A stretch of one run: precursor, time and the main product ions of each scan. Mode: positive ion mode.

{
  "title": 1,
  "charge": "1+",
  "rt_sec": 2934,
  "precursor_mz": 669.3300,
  "peaks": {"613.472": 100, "295.253": 32, "652.331": 31, "557.428": 11, "339.961": 9, "651.700": 6, "277.300": 3, "650.826": 2, "311.270": 1, "595.213": 1}
}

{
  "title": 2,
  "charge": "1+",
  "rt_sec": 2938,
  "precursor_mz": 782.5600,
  "peaks": {"641.598": 100, "723.574": 65, "184.039": 55, "627.604": 16, "599.555": 11, "722.688": 2, "613.590": 2, "394.321": 2, "642.689": 2, "184.809": 2, "764.467": 1, "393.384": 1, "395.351": 1, "496.461": 1}
}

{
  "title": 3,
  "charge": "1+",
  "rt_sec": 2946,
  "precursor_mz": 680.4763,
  "peaks": {"624.414": 100, "662.471": 69, "539.673": 49, "663.601": 31, "568.414": 14, "184.094": 14, "623.346": 11, "644.588": 7, "537.615": 6, "539.035": 6, "185.048": 6, "557.641": 6, "396.286": 5, "625.315": 5}
}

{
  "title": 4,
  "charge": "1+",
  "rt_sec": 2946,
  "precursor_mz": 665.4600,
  "peaks": {"497.269": 100, "496.266": 78, "553.332": 61, "552.328": 26, "441.206": 13, "495.264": 12, "609.393": 12, "440.204": 12, "551.324": 3, "439.203": 3, "608.392": 3, "384.140": 2, "184.072": 2, "246.099": 1}
}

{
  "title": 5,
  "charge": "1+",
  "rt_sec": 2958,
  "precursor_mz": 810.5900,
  "peaks": {"751.571": 100, "184.018": 41, "627.576": 19, "750.707": 4, "625.553": 3, "752.667": 2, "185.018": 1, "605.582": 1}
}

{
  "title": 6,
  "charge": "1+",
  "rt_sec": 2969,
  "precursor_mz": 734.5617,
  "peaks": {"184.041": 100, "294.324": 16, "185.022": 3, "593.679": 2, "496.448": 1}
}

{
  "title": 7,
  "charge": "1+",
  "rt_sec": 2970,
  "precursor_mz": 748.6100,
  "peaks": {"184.022": 100, "364.239": 48, "185.011": 23, "385.277": 18, "730.543": 9, "186.017": 9, "390.297": 4, "607.594": 3, "705.594": 1, "563.548": 1, "266.269": 1, "359.354": 1}
}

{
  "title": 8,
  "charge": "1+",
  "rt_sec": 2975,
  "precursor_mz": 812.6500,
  "peaks": {"184.037": 100, "752.599": 62, "627.587": 55, "753.591": 44, "794.742": 15, "628.583": 11, "185.008": 11, "629.604": 7, "751.618": 5, "793.755": 4, "754.596": 1, "714.617": 1, "208.021": 1, "185.981": 1}
}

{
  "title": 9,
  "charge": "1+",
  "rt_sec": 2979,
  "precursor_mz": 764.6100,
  "peaks": {"184.073": 100, "185.076": 25, "186.077": 10, "124.999": 2}
}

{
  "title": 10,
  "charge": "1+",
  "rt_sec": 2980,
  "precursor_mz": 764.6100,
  "peaks": {"183.980": 100, "184.984": 29, "185.985": 11, "623.515": 6, "378.254": 4, "387.338": 2, "404.262": 1, "746.573": 1, "526.495": 1}
}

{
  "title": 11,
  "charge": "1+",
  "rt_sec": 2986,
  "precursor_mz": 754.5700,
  "peaks": {"613.589": 100, "393.323": 27, "392.325": 18, "394.309": 16, "736.620": 9, "362.289": 7, "363.297": 5, "361.302": 4, "614.271": 4, "390.308": 3, "418.332": 3, "365.296": 2, "364.260": 1, "695.522": 1}
}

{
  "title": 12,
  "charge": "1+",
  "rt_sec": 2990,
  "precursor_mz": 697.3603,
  "peaks": {"323.288": 100, "680.290": 84, "340.000": 23, "305.302": 15, "323.913": 3, "641.611": 2, "209.173": 1, "678.500": 1}
}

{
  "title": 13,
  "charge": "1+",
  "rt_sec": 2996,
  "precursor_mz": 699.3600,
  "peaks": {"682.293": 100, "323.318": 58, "325.325": 28, "324.323": 17, "342.066": 12, "305.349": 9, "340.026": 8, "341.082": 5, "307.299": 3, "680.783": 1, "537.630": 1, "552.562": 1}
}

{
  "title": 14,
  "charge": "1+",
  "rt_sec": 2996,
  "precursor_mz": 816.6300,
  "peaks": {"184.054": 100, "185.035": 19, "631.625": 14, "432.341": 8, "757.687": 7, "186.076": 4, "773.581": 2, "798.712": 2, "675.590": 2, "385.307": 1, "551.461": 1, "552.468": 1, "505.361": 1}
}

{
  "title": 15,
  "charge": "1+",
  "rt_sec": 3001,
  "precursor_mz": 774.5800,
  "peaks": {"184.043": 100, "633.606": 35, "731.544": 32, "390.293": 17, "185.014": 12, "632.924": 6, "385.291": 6, "186.017": 4, "631.669": 3, "651.661": 3, "414.273": 2, "756.584": 2, "732.577": 2, "605.634": 2}
}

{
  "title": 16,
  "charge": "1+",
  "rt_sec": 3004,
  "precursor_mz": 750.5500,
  "peaks": {"364.258": 100, "390.281": 69, "387.300": 43, "392.280": 43, "732.580": 32, "707.552": 24, "361.261": 17, "609.572": 15, "184.023": 14, "359.264": 12, "365.250": 5, "184.988": 5, "186.012": 4, "266.230": 3}
}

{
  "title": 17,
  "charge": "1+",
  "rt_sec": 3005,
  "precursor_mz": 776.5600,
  "peaks": {"392.284": 100, "385.276": 38, "758.594": 18, "184.020": 17, "390.294": 11, "733.539": 8, "635.607": 7, "591.565": 6, "387.274": 5, "392.915": 4, "732.541": 3, "184.994": 3, "294.295": 2, "577.598": 1}
}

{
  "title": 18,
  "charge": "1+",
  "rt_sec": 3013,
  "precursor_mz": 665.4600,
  "peaks": {"609.394": 100, "553.332": 93, "552.329": 41, "665.456": 37, "608.391": 20, "497.269": 8, "496.268": 6, "551.325": 4, "495.256": 1}
}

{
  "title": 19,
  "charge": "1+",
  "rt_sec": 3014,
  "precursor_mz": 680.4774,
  "peaks": {"311.284": 100, "624.443": 82, "662.446": 40, "663.526": 24, "369.420": 17, "370.318": 14, "184.085": 13, "623.490": 13, "323.378": 11, "537.532": 11, "340.061": 7, "539.590": 6, "184.999": 6, "671.610": 5}
}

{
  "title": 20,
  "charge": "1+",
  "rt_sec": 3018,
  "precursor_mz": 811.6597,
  "peaks": {"184.033": 100, "751.589": 59, "752.574": 58, "793.724": 16, "627.590": 10, "628.577": 9, "185.024": 5, "656.698": 3, "626.590": 2, "753.461": 2, "670.646": 1}
}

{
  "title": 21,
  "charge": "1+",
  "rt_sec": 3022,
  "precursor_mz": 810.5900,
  "peaks": {"751.575": 100, "184.029": 62, "627.570": 18, "750.678": 7, "655.624": 7, "625.571": 5, "669.638": 4, "752.706": 3, "185.006": 2, "526.368": 1, "605.600": 1}
}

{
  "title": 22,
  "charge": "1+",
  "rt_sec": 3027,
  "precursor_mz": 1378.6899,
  "peaks": {"592.536": 100, "1175.770": 50, "1013.882": 47, "744.611": 33}
}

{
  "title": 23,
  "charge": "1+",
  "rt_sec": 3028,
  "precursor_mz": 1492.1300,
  "peaks": {"746.755": 100, "760.676": 61, "732.721": 61, "605.689": 24, "1433.355": 15, "734.651": 15, "720.693": 12, "772.844": 11, "747.781": 9, "758.721": 9, "774.713": 8, "748.788": 7, "788.803": 6, "745.697": 6}
}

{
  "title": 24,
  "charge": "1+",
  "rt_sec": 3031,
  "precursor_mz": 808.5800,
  "peaks": {"184.016": 100, "749.549": 41, "667.599": 11, "625.552": 8, "748.583": 5, "639.682": 5, "790.550": 4, "184.844": 3, "653.688": 2, "526.432": 2, "628.725": 2, "623.525": 1, "627.647": 1, "750.558": 1}
}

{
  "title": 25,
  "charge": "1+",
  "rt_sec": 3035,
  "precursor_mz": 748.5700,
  "peaks": {"607.605": 100, "184.053": 37, "606.640": 13, "364.253": 9, "605.631": 9, "185.022": 8, "385.266": 4, "186.004": 3, "730.562": 2, "608.824": 1}
}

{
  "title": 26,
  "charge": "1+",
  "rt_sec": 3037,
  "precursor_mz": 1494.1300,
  "peaks": {"760.620": 100, "734.615": 93, "788.768": 42, "748.740": 35, "732.615": 30, "774.691": 30, "706.674": 25, "761.622": 24, "747.720": 24, "762.674": 20, "733.703": 20, "746.696": 19, "943.774": 10, "720.680": 10}
}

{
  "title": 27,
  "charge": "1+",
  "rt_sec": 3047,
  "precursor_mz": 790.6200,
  "peaks": {"184.052": 100, "605.623": 28, "185.050": 24, "186.020": 9, "649.585": 7, "406.335": 5, "385.372": 2, "747.577": 1, "525.464": 1, "731.550": 1, "610.661": 1}
}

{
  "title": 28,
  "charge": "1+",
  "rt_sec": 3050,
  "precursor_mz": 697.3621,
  "peaks": {"323.343": 100, "680.310": 76, "340.042": 20, "305.320": 19, "680.970": 2, "209.216": 2}
}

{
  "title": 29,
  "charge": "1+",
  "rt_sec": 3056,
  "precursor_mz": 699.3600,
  "peaks": {"682.265": 100, "323.332": 62, "325.333": 33, "342.013": 18, "324.317": 17, "305.351": 11, "340.133": 11, "307.330": 4, "280.328": 4, "341.086": 3, "322.682": 2, "643.659": 2, "682.886": 2, "365.390": 2}
}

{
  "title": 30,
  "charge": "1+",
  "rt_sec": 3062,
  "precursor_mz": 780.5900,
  "peaks": {"639.636": 100, "393.323": 34, "364.307": 34, "390.314": 28, "392.332": 27, "762.667": 25, "417.360": 19, "394.331": 18, "418.333": 17, "388.328": 14, "389.337": 11, "391.357": 11, "421.362": 8, "184.037": 7}
}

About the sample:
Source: Homo sapiens
Acquired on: LTQ Orbitrap Velos
Preparation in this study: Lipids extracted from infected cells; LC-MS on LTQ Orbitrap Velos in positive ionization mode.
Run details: dose: MOI 5; time: 36 h post-infection; material: cells; treatment: icSARS-CoV delta ORF6 mutant infection; method: lipidomics, positive ionization, LTQ Orbitrap Velos; strain: 2B4
Project: Lipidomics charactarization of SARS infected 2B4 cells positive ionization
